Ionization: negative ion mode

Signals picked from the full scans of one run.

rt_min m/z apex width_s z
3.88 212.092 4.2e6 4 -
3.88 573.132 3.2e6 4 1
3.88 257.114 2.3e6 14 -
3.88 456.181 1.7e6 3 -
3.88 592.298 1.3e6 3 -
3.88 375.177 1.1e6 4 -
3.88 168.102 9.9e5 4 -
3.89 551.215 4.5e6 2 1
3.89 231.114 3.4e6 4 1
3.89 237.077 2.5e6 4 -
3.89 294.098 2.2e6 4 -
3.89 517.231 1.7e6 3 -
3.89 840.410 1.5e6 3 -
3.89 455.197 1.5e6 4 -
3.89 455.214 1.3e6 4 -
3.89 727.317 1.3e6 4 -
3.89 358.181 1.1e6 4 -
3.89 444.199 1.1e6 4 -
3.90 387.109 3.4e6 3 1
3.90 375.029 3.1e6 4 1
3.90 814.793 2.4e6 10 2
3.90 674.351 2.3e6 3 1
3.90 601.284 2.0e6 4 -
3.90 556.262 1.6e6 3 -
3.90 300.193 1.3e6 7 -
3.90 127.050 1.3e6 4 -
3.90 495.189 1.2e6 4 -
3.90 604.336 9.6e5 3 -
3.90 514.288 9.0e5 4 -
3.90 359.146 3.3e6 13 -
3.90 309.101 2.4e6 3 -
3.90 676.331 2.1e6 3 1
3.90 292.980 1.8e6 4 -
3.90 831.352 8.9e5 3 -
3.91 453.235 2.1e6 5 -
3.91 242.997 1.6e6 6 -
3.92 543.195 1.3e6 3 -
3.92 357.214 9.6e5 4 -
3.92 381.178 9.3e5 4 -
3.92 637.264 9.0e5 3 -
3.93 387.141 5.2e6 9 1
3.93 645.289 4.6e6 4 1
3.93 356.183 3.8e6 4 -
3.93 753.379 3.1e6 4 1
3.93 195.066 2.4e6 4 -
3.93 642.347 1.8e6 3 1
3.93 472.194 1.6e6 7 -
3.93 269.151 1.1e6 5 -
3.93 457.247 1.0e6 6 -
3.93 487.186 9.8e5 4 -
3.93 109.016 8.4e5 14 -
3.94 725.384 2.0e6 6 1
3.94 255.078 1.3e6 4 -
3.94 504.293 8.7e5 5 -
3.94 411.225 8.6e5 4 -
3.94 785.405 2.7e6 3 1
3.94 314.034 1.1e6 3 -
3.94 749.348 1.0e6 3 -
3.95 722.329 6.2e6 5 1
3.95 736.388 2.2e6 9 1
3.95 660.202 1.8e6 3 1
3.95 854.427 1.5e6 5 -
3.95 658.243 1.0e6 3 -
3.96 749.251 2.8e6 3 1
3.97 586.288 4.1e6 4 1
3.97 357.094 2.1e6 3 -
3.98 203.082 1.3e6 5 -
3.98 714.349 1.0e6 4 -
3.98 769.409 9.5e5 3 -
3.98 407.203 3.4e6 4 1
3.98 267.088 1.9e6 4 -
3.98 662.307 1.2e6 4 1
3.98 86.037 9.5e5 4 -
3.99 195.029 2.8e6 5 -
3.99 647.308 1.1e6 4 -
3.99 487.220 1.0e6 5 1
3.99 403.172 9.4e5 5 -
3.99 728.362 9.3e5 4 1
3.99 545.151 9.3e5 2 -
3.99 445.246 8.6e5 3 -
3.99 371.230 8.5e5 3 -
4.00 358.198 6.0e6 3 1
4.00 342.239 3.6e6 4 -
4.00 298.042 2.2e6 6 -
4.00 497.334 2.1e6 3 1
4.00 340.188 1.5e6 3 -
4.00 875.379 9.1e5 5 -
4.01 767.394 2.8e6 3 1
4.02 771.388 4.3e6 3 1
4.02 260.114 2.2e6 6 -
4.02 589.197 2.1e6 4 1
4.02 979.552 1.2e6 3 1
4.02 118.029 9.2e5 8 -
4.02 645.373 8.5e5 7 -
4.02 386.157 2.8e6 5 -
4.02 498.256 1.7e6 4 -
4.02 209.081 1.5e6 3 -
4.02 758.396 1.3e6 3 -
4.02 75.820 9.5e5 4 -
4.02 731.397 9.2e5 3 1
4.03 844.430 5.5e6 5 1
4.03 723.368 1.8e6 4 1
4.03 271.166 1.3e6 4 -
4.04 602.210 5.6e6 3 1
4.04 251.056 3.4e6 4 -
4.04 207.066 2.7e6 3 -
4.04 623.304 2.4e6 3 -
4.04 303.963 1.4e6 45 -
4.04 117.034 1.3e6 4 -
4.04 320.081 9.4e5 8 -
4.05 756.332 5.1e6 3 1
4.05 285.146 4.5e6 7 1
4.05 661.324 2.2e6 4 -
4.05 886.452 2.1e6 4 1
4.05 725.327 1.8e6 4 1
4.05 174.055 1.7e6 5 -
4.05 652.367 1.7e6 8 1
4.05 142.086 1.4e6 9 -
4.05 552.267 1.4e6 4 -
4.05 494.261 1.2e6 4 -
4.05 264.981 1.2e6 3 -
4.05 675.383 9.4e5 7 -
4.05 411.189 8.4e5 11 -
4.06 325.093 2.6e6 4 -
4.06 270.125 1.8e6 3 -
4.06 414.040 1.1e6 2 -
4.06 317.114 9.8e5 4 -
4.06 356.183 4.8e6 4 1
4.06 464.225 3.2e6 3 1
4.06 774.810 1.1e6 5 -
4.06 392.183 1.0e6 4 -
4.06 363.120 9.7e5 9 -
4.07 751.436 3.3e6 4 1
4.07 211.113 2.2e6 4 -
4.07 558.223 1.1e6 3 -
4.08 184.097 2.1e6 4 -
4.08 468.246 1.3e6 6 -
4.08 588.746 1.2e6 3 -
4.08 250.072 9.1e5 6 -
4.08 225.040 9.1e5 3 -
4.09 264.088 6.7e6 4 1
4.09 218.086 2.6e6 3 -
4.09 301.141 2.5e6 35 -
4.09 671.288 1.8e6 4 1
4.09 246.077 1.7e6 3 -
4.09 216.087 1.7e6 5 -
4.09 309.113 1.7e6 4 -
4.09 428.113 1.4e6 3 -
4.09 349.057 1.1e6 3 -
4.09 269.151 9.1e5 7 -
4.09 819.425 8.8e5 6 -
4.10 514.270 5.0e6 3 1
4.10 721.426 2.2e6 3 1
4.10 239.140 1.2e6 4 -
4.10 211.145 1.1e6 3 -
4.10 411.225 9.9e5 3 -
4.10 331.046 9.2e5 3 -
4.10 414.980 1.2e6 8 -
4.10 902.390 1.2e6 3 1
4.10 454.231 8.5e5 3 -
4.11 573.304 3.3e6 3 1
4.11 586.336 1.7e6 5 1
4.11 737.385 1.3e6 3 1
4.11 534.268 8.8e5 4 -
4.11 370.198 8.5e5 3 -
4.12 388.209 1.7e6 5 -
4.12 357.130 1.4e6 3 -
4.12 228.124 1.3e6 3 -
4.12 362.172 1.2e6 4 -
4.12 649.758 1.0e6 5 2
4.13 407.055 1.3e6 10 -
4.13 651.299 1.3e6 3 1
4.13 737.421 1.0e6 3 -
4.13 664.367 9.3e5 4 -
4.13 869.416 8.5e5 2 -
4.14 453.235 1.9e6 4 -
4.14 341.103 1.9e6 3 -
4.14 385.093 9.2e5 8 -
4.14 406.198 8.4e5 3 -
4.14 793.410 4.3e6 3 1
4.14 482.262 3.6e6 3 1
4.14 783.426 1.4e6 3 -
4.14 670.305 1.3e6 3 -
4.14 321.011 1.1e6 4 -
4.14 475.223 8.6e5 4 -
4.15 579.351 6.2e6 3 1
4.15 427.220 2.4e6 4 1
4.15 443.251 1.5e6 3 -
4.15 642.325 1.3e6 3 -
4.16 810.437 5.0e6 3 1
4.16 644.293 1.7e6 3 -
4.16 237.040 1.6e6 4 -
4.17 261.088 1.6e6 4 -
4.17 880.352 1.6e6 3 1
4.17 496.313 1.2e6 4 -
4.17 572.276 8.7e5 3 -
4.18 527.225 3.5e6 3 1
4.18 247.119 2.9e6 3 -
4.18 579.246 2.1e6 3 1
4.18 369.119 1.6e6 3 -
4.18 504.293 8.5e5 8 -
4.19 193.050 5.1e6 4 1
4.19 397.209 2.1e6 3 -
4.19 231.077 1.8e6 4 -
4.19 459.189 1.7e6 21 -
4.19 487.241 1.3e6 7 -
4.19 431.194 1.0e6 3 -
4.19 715.368 1.4e6 3 -
4.19 501.200 9.3e5 7 -
4.20 594.187 2.7e6 4 1
4.20 441.235 1.9e6 7 -
4.20 836.431 1.8e6 6 1
4.20 592.229 1.4e6 4 1
4.20 399.261 1.3e6 4 -
4.20 71.479 1.1e6 4 -
4.20 188.035 1.0e6 6 -
4.20 743.239 8.9e5 4 1
4.21 455.215 5.8e6 4 1
4.21 285.041 3.8e6 5 1
4.21 576.234 2.8e6 5 1
4.21 259.061 8.6e5 4 -
4.21 177.019 8.6e5 9 -
4.22 683.358 2.6e6 2 1
4.22 768.342 2.3e6 7 1
4.22 819.372 2.0e6 5 1
4.22 522.329 1.3e6 4 -
4.22 125.023 9.8e5 4 -
4.23 387.109 6.9e6 4 1
4.23 332.114 5.4e6 4 1
4.23 656.341 1.5e6 3 -
4.23 738.331 1.3e6 5 -
4.23 449.145 1.2e6 3 -
4.23 108.045 1.2e6 5 -
4.23 275.056 9.2e5 5 -
4.23 639.298 9.1e5 4 -
4.23 772.336 8.6e5 3 -
4.23 342.240 2.9e6 4 1
4.23 403.103 1.1e6 4 -
4.23 689.299 9.0e5 2 -
4.23 325.141 8.7e5 9 -
4.24 173.081 3.5e6 4 -
4.24 378.167 2.7e6 3 1
4.24 348.136 1.3e6 3 -
4.25 597.268 5.8e6 6 1
4.25 204.066 4.5e6 4 1
4.25 531.249 3.4e6 4 1
4.25 267.135 1.3e6 3 -
4.25 484.241 1.2e6 4 -
4.25 397.246 1.1e6 5 -
4.25 501.238 1.0e6 3 -
4.25 558.157 9.9e5 2 -
4.25 850.400 9.5e5 3 -
4.26 228.124 3.3e6 4 -
4.26 806.374 2.3e6 3 1
4.26 811.418 1.1e6 7 1
4.27 739.346 3.2e6 4 1
4.27 882.440 1.5e6 3 1
4.27 164.035 1.4e6 5 -
4.27 256.065 1.1e6 3 -
4.27 425.204 2.4e6 12 1
4.27 485.244 1.7e6 3 -
4.27 726.333 1.2e6 3 -
4.27 571.298 1.0e6 4 -
4.28 178.050 4.7e6 4 -
4.28 222.041 4.3e6 4 1
4.28 92.050 2.8e6 4 -
4.28 500.272 2.7e6 3 1
4.28 687.267 1.8e6 3 -
4.28 248.093 1.5e6 4 -
4.28 415.220 1.5e6 8 -
4.28 244.119 9.7e5 5 -
4.29 245.093 2.3e6 4 1
4.29 589.237 1.7e6 4 2
4.29 744.380 1.3e6 4 -
4.29 269.151 1.3e6 6 -
4.30 836.454 1.4e6 2 -
4.30 618.281 1.3e6 3 -
4.30 537.271 9.0e5 2 1
4.31 257.151 2.4e6 4 -
4.31 665.340 2.1e6 10 -
4.31 589.682 1.5e6 20 2
4.31 585.288 1.3e6 3 -
4.31 526.324 1.3e6 4 1
4.31 558.316 1.3e6 3 -
4.31 468.246 1.2e6 4 -
4.31 651.255 1.1e6 3 -
4.31 749.456 9.5e5 3 1
4.31 590.320 1.3e6 3 -
4.31 495.230 1.2e6 3 -
4.31 587.198 9.3e5 3 -
4.33 254.140 2.2e6 4 -
4.33 469.230 1.9e6 5 -
4.33 226.145 1.2e6 4 -
4.33 411.261 1.2e6 5 -
4.33 278.103 1.2e6 4 -
4.33 392.183 1.1e6 5 -
4.33 194.118 1.0e6 5 -
4.34 617.208 6.5e6 3 1
4.34 803.377 5.8e6 9 1
4.34 641.297 3.1e6 5 1
4.34 682.342 2.3e6 3 1
4.34 223.061 1.9e6 4 -
4.34 224.093 1.5e6 4 -
4.34 237.077 1.3e6 4 -
4.34 508.277 1.2e6 3 -
4.34 909.468 1.0e6 3 1
4.34 687.299 8.3e5 4 -
4.35 397.209 2.1e6 4 -
4.35 482.298 9.5e5 3 -
4.35 299.125 9.4e5 4 -
4.35 595.241 9.0e5 3 -
4.36 385.093 5.4e6 4 1
4.36 963.551 4.6e6 8 1
4.36 911.405 2.7e6 4 1
4.36 515.217 8.7e5 3 -
4.36 469.209 6.1e6 8 1
4.36 455.215 3.8e6 4 -
4.36 247.119 1.7e6 3 -
4.36 824.489 1.3e6 3 1
4.36 443.287 9.1e5 6 -
4.37 372.157 5.1e6 14 1
4.37 572.276 2.8e6 3 1
4.37 586.289 2.6e6 9 1
4.37 712.335 2.2e6 3 1
4.37 267.135 1.9e6 4 -
4.37 756.321 1.6e6 4 1
4.37 444.199 1.5e6 8 -
4.37 538.153 9.6e5 8 -
4.37 499.223 9.4e5 2 -
4.38 197.093 3.2e6 4 -
4.38 662.297 2.5e6 3 1
4.38 411.225 1.1e6 7 -
4.38 528.283 9.8e5 14 -
4.38 637.276 9.0e5 4 -
4.39 314.172 2.7e6 4 -
4.40 228.087 1.7e6 4 -
4.40 824.344 1.3e6 4 -
4.40 664.262 2.2e6 4 1
4.40 455.251 2.0e6 6 1
4.40 548.284 9.1e5 3 -
4.41 329.172 1.5e6 3 -
4.41 231.077 1.4e6 4 -
4.41 794.393 1.2e6 3 1
4.41 673.404 9.1e5 12 1
4.42 433.245 9.1e5 3 -
4.43 568.262 6.0e6 5 1
4.43 487.220 2.8e6 4 1
4.43 671.305 2.4e6 7 1
4.43 296.104 1.2e6 4 -
4.43 194.118 1.0e6 4 -
4.43 83.261 8.8e5 4 -
4.43 598.249 8.4e5 6 -
4.44 483.246 2.4e6 3 -
4.44 256.119 1.6e6 4 -
4.44 566.260 1.6e6 7 2
4.44 386.193 1.4e6 5 -
4.44 368.182 1.1e6 5 -
4.44 287.060 1.1e6 3 -
4.44 262.109 4.9e6 3 1
4.44 387.141 3.8e6 4 1
4.45 585.304 4.0e6 3 1
4.45 456.199 3.7e6 7 1
4.45 142.086 2.4e6 4 -
4.45 909.468 2.3e6 4 -
4.45 186.077 2.1e6 5 -
4.45 616.346 1.9e6 7 1
4.45 433.150 9.4e5 3 -
4.45 565.299 8.7e5 7 -
4.46 617.231 4.1e6 4 1
4.46 417.218 2.6e6 5 1
4.46 738.324 1.6e6 3 1
4.46 744.441 1.5e6 4 1
4.46 514.252 1.1e6 3 -
4.46 796.377 8.4e5 4 -
4.47 264.124 2.8e6 4 1
4.48 271.166 3.2e6 3 1
4.48 244.119 3.1e6 5 -
4.48 253.083 1.5e6 4 -
4.48 437.240 2.5e6 5 1
4.48 516.213 2.1e6 3 1
4.48 317.114 1.6e6 3 -
4.48 496.314 1.4e6 5 -
4.48 599.282 1.0e6 3 -
4.48 290.105 1.0e6 6 -
4.48 356.255 9.8e5 4 -
4.48 540.267 8.9e5 7 -
4.48 770.409 8.7e5 3 -
4.49 906.457 4.7e6 3 1
4.49 618.260 2.8e6 13 1
4.49 599.342 2.3e6 3 1
4.49 426.235 2.1e6 3 1
4.49 397.197 1.5e6 3 -
4.49 558.257 1.3e6 4 -
4.49 224.093 1.3e6 4 -
4.49 650.724 1.1e6 19 2
4.49 781.428 1.0e6 4 -
4.49 633.223 9.7e5 11 -
4.49 575.239 9.4e5 5 -
4.49 528.265 9.0e5 2 -
4.49 603.213 8.6e5 4 -
